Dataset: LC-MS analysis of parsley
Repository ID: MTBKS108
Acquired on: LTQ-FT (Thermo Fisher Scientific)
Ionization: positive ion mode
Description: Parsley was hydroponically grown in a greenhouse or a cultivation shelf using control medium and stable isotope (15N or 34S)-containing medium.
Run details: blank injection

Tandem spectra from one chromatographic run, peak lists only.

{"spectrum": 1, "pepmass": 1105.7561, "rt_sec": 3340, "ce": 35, "ms2": [[579.3369,19],[1035.0896,30],[1082.1512,53],[1087.8198,100]]}

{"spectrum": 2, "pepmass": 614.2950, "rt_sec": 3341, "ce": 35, "ms2": [[343.4027,22],[373.0142,18],[413.4138,34],[427.9998,17],[433.2454,27],[451.4031,25],[458.2645,38],[460.8594,13],[481.7485,27],[482.7247,40],[525.1555,38],[554.3945,31],[555.3741,39],[567.7474,49],[568.8952,12],[572.5626,100],[579.4774,19],[584.5009,66],[595.5498,66],[596.1904,75],[597.3677,67],[605.6641,58]]}

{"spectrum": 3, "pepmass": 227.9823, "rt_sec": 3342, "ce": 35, "ms2": [[186.8629,100],[210.1313,4]]}

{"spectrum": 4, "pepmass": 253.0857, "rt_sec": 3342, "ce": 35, "ms2": [[99.0632,5],[136.9989,6],[150.9535,79],[152.1016,8],[153.1195,9],[154.9156,7],[167.2150,12],[175.0108,24],[176.9705,15],[195.0948,23],[197.1975,18],[207.1240,26],[208.9576,7],[211.0117,19],[211.9650,14],[224.1908,7],[225.0072,22],[231.8732,9],[234.2820,14],[235.0841,100],[236.0041,5],[238.2083,19]]}

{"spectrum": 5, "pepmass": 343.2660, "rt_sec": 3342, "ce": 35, "ms2": [[301.7463,5],[325.3195,100]]}

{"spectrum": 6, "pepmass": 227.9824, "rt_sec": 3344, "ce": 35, "ms2": [[186.9939,100],[210.0624,5]]}

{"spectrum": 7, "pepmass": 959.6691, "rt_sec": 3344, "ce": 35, "ms2": [[813.1524,36],[833.1346,90],[903.0392,50],[905.6364,58],[915.8054,25],[919.2463,36],[923.7209,47],[926.5209,100],[927.7843,68],[931.5156,12],[938.9268,77],[940.7527,30],[941.7908,33],[949.5114,73]]}

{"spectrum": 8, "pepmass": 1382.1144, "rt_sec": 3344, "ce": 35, "ms2": [[1311.8125,100]]}

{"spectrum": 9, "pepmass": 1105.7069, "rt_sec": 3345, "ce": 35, "ms2": [[1017.8403,100],[1059.6353,38]]}

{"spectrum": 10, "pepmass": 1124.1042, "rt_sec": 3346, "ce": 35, "ms2": [[555.0734,7],[768.3097,11],[787.2632,17],[790.0646,11],[972.0693,15],[991.3820,100],[992.0615,11],[1057.9797,19],[1101.9022,20],[1106.1724,40],[1108.4735,6]]}

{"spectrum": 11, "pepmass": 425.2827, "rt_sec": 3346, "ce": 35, "ms2": [[170.9146,5],[174.8294,7],[203.8129,5],[233.0717,6],[237.0771,7],[281.3379,8],[288.2208,5],[297.3500,7],[323.1638,5],[328.2839,6],[331.2638,9],[349.2182,6],[365.3131,38],[379.0318,6],[383.7984,19],[384.8390,8],[397.3200,5],[401.6981,33],[404.7407,5],[407.1636,100],[408.3654,6],[418.8638,11]]}

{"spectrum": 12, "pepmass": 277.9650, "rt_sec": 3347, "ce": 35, "ms2": [[106.9762,7],[149.1228,5],[156.9494,4],[175.0360,8],[177.0199,9],[178.2085,5],[191.1627,5],[203.0117,8],[203.9760,4],[207.2649,13],[218.9913,4],[221.1739,3],[222.1899,4],[231.1229,34],[233.9781,7],[235.2539,81],[236.8398,100],[241.1501,7],[257.1658,7],[260.2196,54],[261.1158,7]]}

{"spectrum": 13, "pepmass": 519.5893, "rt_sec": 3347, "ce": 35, "ms2": [[249.2404,7],[317.2308,8],[338.2662,6],[345.3671,25],[371.4212,5],[405.4900,23],[426.0861,11],[445.3618,6],[447.5145,18],[454.8307,14],[472.2741,7],[474.3080,9],[477.9913,12],[482.2197,5],[483.0116,9],[491.2016,27],[494.8685,5],[499.9464,7],[501.2128,100],[502.0540,14],[505.8554,25],[512.3602,11]]}

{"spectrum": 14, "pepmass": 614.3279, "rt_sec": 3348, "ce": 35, "ms2": [[178.9943,14],[182.9013,6],[209.0530,5],[286.0489,13],[313.7319,14],[335.3713,6],[381.1406,12],[438.8724,28],[458.3347,32],[527.3945,10],[554.2457,27],[568.0929,100],[571.0001,75],[572.9487,65],[577.9250,13],[595.4374,98],[596.7171,86],[598.9466,28],[602.8649,63],[605.2614,45]]}

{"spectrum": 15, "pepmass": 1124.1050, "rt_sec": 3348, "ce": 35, "ms2": [[666.1542,41],[778.8646,44],[792.1575,5],[879.2878,15],[891.4058,8],[971.3795,16],[991.0410,100],[993.2083,31],[1028.9148,21],[1106.8353,37],[1110.5605,20],[1117.1421,20]]}

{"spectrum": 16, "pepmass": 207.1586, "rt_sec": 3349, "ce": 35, "ms2": [[89.0431,30],[133.0056,63],[145.0590,34],[149.0627,4],[151.0818,100],[161.1336,3],[162.9040,4],[166.0518,16],[179.1448,3],[186.1297,6],[189.1071,15]]}

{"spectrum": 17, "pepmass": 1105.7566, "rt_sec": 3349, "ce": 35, "ms2": [[912.1130,100]]}

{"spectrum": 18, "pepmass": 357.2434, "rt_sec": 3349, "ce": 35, "ms2": [[245.2311,7],[263.3188,4],[296.3338,5],[303.2009,3],[306.0911,6],[314.2051,5],[315.9559,18],[321.3535,22],[328.1886,6],[329.1449,4],[338.8015,100],[341.3029,4]]}

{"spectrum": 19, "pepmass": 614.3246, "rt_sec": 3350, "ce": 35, "ms2": [[243.1695,30],[312.2618,25],[374.6948,7],[507.0058,17],[509.5417,34],[514.1270,30],[526.1028,10],[543.8876,13],[568.0938,24],[568.8143,20],[570.7748,6],[578.1584,18],[579.8485,15],[593.7864,22],[595.8559,100],[597.2328,25],[604.5757,24]]}

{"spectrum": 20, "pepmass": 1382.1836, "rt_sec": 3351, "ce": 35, "ms2": [[1308.6788,100],[1336.9758,82],[1363.6949,43]]}

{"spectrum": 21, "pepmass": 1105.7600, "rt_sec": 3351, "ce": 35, "ms2": [[977.3030,24],[1032.9498,11],[1035.3119,24],[1050.5605,43],[1088.1335,100]]}

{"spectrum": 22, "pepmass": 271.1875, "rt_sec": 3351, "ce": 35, "ms2": [[121.0871,5],[137.1320,5],[146.9799,9],[157.1527,3],[177.1909,4],[197.1492,3],[215.0038,3],[225.0541,3],[229.0014,14],[229.8166,15],[235.2547,5],[239.0640,5],[253.1369,100]]}

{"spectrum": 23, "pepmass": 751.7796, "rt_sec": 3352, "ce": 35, "ms2": [[479.1177,81],[485.3647,79],[491.1533,22],[524.6672,11],[553.3464,15],[653.6367,34],[660.1193,15],[706.6857,40],[712.2396,32],[713.3562,27],[724.8807,100],[728.4794,87],[733.6393,83]]}

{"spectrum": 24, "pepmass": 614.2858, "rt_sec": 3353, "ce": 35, "ms2": [[293.6963,17],[326.2071,27],[378.3655,17],[427.3856,34],[480.3683,14],[486.0106,28],[493.7768,16],[514.4864,26],[527.1703,35],[554.6832,32],[558.9343,33],[567.9698,43],[568.5874,18],[572.8235,24],[578.0812,49],[584.5574,25],[585.8144,20],[590.8034,24],[596.0285,100],[596.7437,78],[605.5637,25],[611.8691,28]]}

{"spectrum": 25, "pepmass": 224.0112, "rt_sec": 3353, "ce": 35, "ms2": [[182.9080,100],[200.8866,6],[205.2459,3],[207.0841,15],[208.0316,17],[210.1625,3]]}

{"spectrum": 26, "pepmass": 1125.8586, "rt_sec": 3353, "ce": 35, "ms2": [[1075.9487,100]]}

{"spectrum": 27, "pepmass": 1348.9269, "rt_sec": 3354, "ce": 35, "ms2": [[1061.8650,58],[1331.2839,100]]}

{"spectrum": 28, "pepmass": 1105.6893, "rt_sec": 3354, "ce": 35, "ms2": [[705.1488,26],[964.2042,21],[1087.1833,86],[1087.8176,100],[1100.6271,43]]}

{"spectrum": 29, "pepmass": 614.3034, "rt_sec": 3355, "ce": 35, "ms2": [[267.1614,17],[372.7022,9],[415.3034,13],[418.3129,24],[497.5492,19],[501.5956,12],[508.5536,10],[509.6883,10],[513.4470,7],[535.3589,13],[543.3683,7],[550.1470,7],[551.2620,8],[551.8707,11],[567.5511,14],[570.0640,18],[570.8978,16],[573.0965,8],[578.3638,29],[585.7222,6],[595.8715,100],[602.0167,7]]}

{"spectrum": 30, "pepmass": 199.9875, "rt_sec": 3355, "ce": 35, "ms2": [[158.8674,100]]}

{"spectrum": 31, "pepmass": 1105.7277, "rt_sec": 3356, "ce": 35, "ms2": [[938.6045,94],[1002.8250,51],[1047.2988,100],[1049.6942,33],[1058.7828,21],[1062.3234,36],[1069.4202,28],[1077.7339,48]]}

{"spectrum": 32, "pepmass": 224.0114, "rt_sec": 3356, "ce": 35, "ms2": [[151.9004,3],[153.0687,5],[165.1725,3],[182.9158,100],[201.0599,5],[207.1566,19],[208.1041,17]]}

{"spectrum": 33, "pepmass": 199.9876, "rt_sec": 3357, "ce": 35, "ms2": [[158.9485,100]]}

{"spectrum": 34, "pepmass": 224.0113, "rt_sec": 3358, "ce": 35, "ms2": [[152.0262,5],[153.0042,5],[164.9076,4],[182.8989,100],[200.8246,7],[203.7816,4],[207.0460,13],[208.0379,14]]}

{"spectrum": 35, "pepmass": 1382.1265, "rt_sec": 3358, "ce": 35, "ms2": [[1314.8521,100],[1336.5652,21],[1352.9452,94],[1363.2639,44]]}

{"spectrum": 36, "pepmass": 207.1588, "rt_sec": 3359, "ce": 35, "ms2": [[89.0249,25],[132.9973,49],[145.0274,27],[151.0372,100],[163.0562,4],[166.0316,10],[189.1775,9]]}

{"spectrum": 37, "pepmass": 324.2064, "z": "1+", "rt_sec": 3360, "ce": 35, "ms2": [[212.1415,4],[268.1786,100]]}

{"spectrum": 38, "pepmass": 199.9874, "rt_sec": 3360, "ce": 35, "ms2": [[158.8675,100]]}

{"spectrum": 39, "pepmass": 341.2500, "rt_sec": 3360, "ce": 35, "ms2": [[135.0897,4],[147.1282,4],[295.2560,3],[323.2141,100]]}

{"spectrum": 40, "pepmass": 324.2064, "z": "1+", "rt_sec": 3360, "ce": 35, "ms2": [[213.1003,3],[268.1785,60],[269.2516,100],[307.1381,8]]}

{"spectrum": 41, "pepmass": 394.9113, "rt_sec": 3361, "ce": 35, "ms2": [[144.9191,6],[241.2993,4],[251.0863,5],[276.9843,6],[300.2160,4],[308.1472,5],[317.0312,5],[318.9247,12],[333.3996,7],[335.2838,5],[337.1679,8],[337.9387,9],[348.1342,8],[349.0886,8],[353.8364,26],[358.9803,10],[365.3493,8],[374.1704,6],[376.3220,38],[377.3863,100],[385.2769,5],[386.8143,4]]}

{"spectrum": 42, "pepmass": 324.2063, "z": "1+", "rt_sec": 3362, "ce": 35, "ms2": [[212.1061,4],[268.1571,100]]}

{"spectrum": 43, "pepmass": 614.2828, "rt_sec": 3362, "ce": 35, "ms2": [[231.1726,26],[323.7466,35],[359.4406,39],[409.3804,80],[464.2236,35],[477.5322,26],[497.7495,57],[520.9378,82],[523.3348,56],[549.8801,35],[552.2314,48],[561.5070,32],[567.9468,58],[573.7705,29],[578.4354,34],[582.0870,48],[585.5167,52],[590.4507,57],[595.8780,72],[596.6087,100],[600.1236,38],[606.8000,28]]}

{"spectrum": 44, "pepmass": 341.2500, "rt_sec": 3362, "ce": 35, "ms2": [[247.3083,5],[299.3347,6],[305.2540,5],[323.3065,100]]}

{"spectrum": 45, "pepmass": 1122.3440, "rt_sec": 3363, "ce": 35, "ms2": [[507.4828,4],[554.2083,3],[576.3129,4],[636.2639,10],[654.1245,6],[655.2922,8],[666.1938,3],[726.2320,4],[766.1953,9],[790.0350,46],[858.2896,13],[878.0262,42],[879.0464,13],[890.1780,63],[891.2246,14],[990.1904,100],[991.1992,24],[1058.5092,4],[1107.7654,7]]}

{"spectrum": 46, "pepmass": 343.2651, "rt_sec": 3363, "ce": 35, "ms2": [[325.2861,100]]}

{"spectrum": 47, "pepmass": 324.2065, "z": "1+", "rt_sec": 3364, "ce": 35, "ms2": [[212.1034,3],[268.1649,100]]}

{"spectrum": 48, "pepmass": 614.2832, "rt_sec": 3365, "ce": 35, "ms2": [[223.2787,5],[347.1584,9],[398.7744,20],[468.2417,13],[472.3738,6],[505.7130,32],[517.4352,30],[525.0804,29],[534.2104,6],[554.3720,22],[559.6675,15],[567.6431,25],[568.5672,28],[569.7590,82],[572.9407,11],[583.1087,20],[587.5223,28],[595.9483,91],[597.2694,100],[598.1628,24],[605.0312,22],[606.1890,43]]}

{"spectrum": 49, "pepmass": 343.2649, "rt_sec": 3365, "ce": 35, "ms2": [[301.8970,4],[307.3549,4],[324.2755,12],[325.3701,100]]}

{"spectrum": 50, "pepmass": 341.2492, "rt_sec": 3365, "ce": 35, "ms2": [[247.1974,4],[295.0721,3],[300.0725,3],[323.2758,100]]}

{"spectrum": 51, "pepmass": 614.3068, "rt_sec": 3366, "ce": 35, "ms2": [[421.1484,6],[441.4336,12],[500.3447,25],[512.3297,12],[552.3218,12],[555.3642,35],[568.5712,42],[570.8380,7],[578.7577,8],[596.2031,100],[596.9691,12],[597.6387,9],[599.3231,58],[602.0629,20],[604.5069,53]]}

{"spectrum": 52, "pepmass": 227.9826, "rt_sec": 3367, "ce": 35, "ms2": [[171.9449,4],[186.8576,100],[210.0241,4]]}

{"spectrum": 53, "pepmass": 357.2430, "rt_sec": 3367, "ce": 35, "ms2": [[213.1768,4],[245.2742,3],[314.3599,5],[315.9012,7],[321.3272,10],[339.3415,100]]}

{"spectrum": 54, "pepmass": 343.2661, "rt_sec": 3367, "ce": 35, "ms2": [[269.0909,4],[297.1377,4],[301.8882,4],[324.7740,41],[325.3817,100]]}

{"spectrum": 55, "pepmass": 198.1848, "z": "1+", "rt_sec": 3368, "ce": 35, "ms2": [[66.9686,16],[69.0685,49],[70.9523,13],[72.0114,15],[78.9859,19],[80.9494,39],[83.0493,89],[86.0837,16],[93.0310,59],[95.0012,41],[96.9916,100],[99.9685,23],[107.0656,64],[109.0426,17],[111.0841,27],[114.0999,38],[121.0623,60],[125.0612,27],[128.1687,29],[156.9151,45],[163.0923,21],[180.1314,22]]}

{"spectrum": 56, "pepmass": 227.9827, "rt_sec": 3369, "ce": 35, "ms2": [[186.9219,100],[204.7830,3],[210.0607,5]]}

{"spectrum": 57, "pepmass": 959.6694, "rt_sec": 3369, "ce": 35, "ms2": [[417.3625,88],[636.3212,88],[679.3057,28],[813.9586,13],[827.0500,14],[929.7862,24],[941.1509,100],[941.8145,42],[950.4570,27],[957.6653,21]]}

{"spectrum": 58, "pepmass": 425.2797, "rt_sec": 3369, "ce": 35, "ms2": [[174.8793,15],[178.9843,12],[200.9008,9],[213.1709,9],[217.1758,10],[276.9819,8],[288.9909,12],[295.9448,12],[312.0215,12],[331.1755,16],[379.2523,17],[381.2293,22],[382.1536,13],[383.9442,41],[385.0983,13],[388.1609,22],[389.3047,13],[396.3319,12],[396.9702,8],[404.1070,13],[406.7311,100],[407.4991,71]]}

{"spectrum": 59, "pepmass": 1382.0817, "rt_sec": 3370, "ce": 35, "ms2": [[1308.3545,18],[1364.3929,100]]}

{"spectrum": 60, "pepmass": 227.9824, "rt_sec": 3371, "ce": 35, "ms2": [[186.9427,100],[210.1575,5]]}
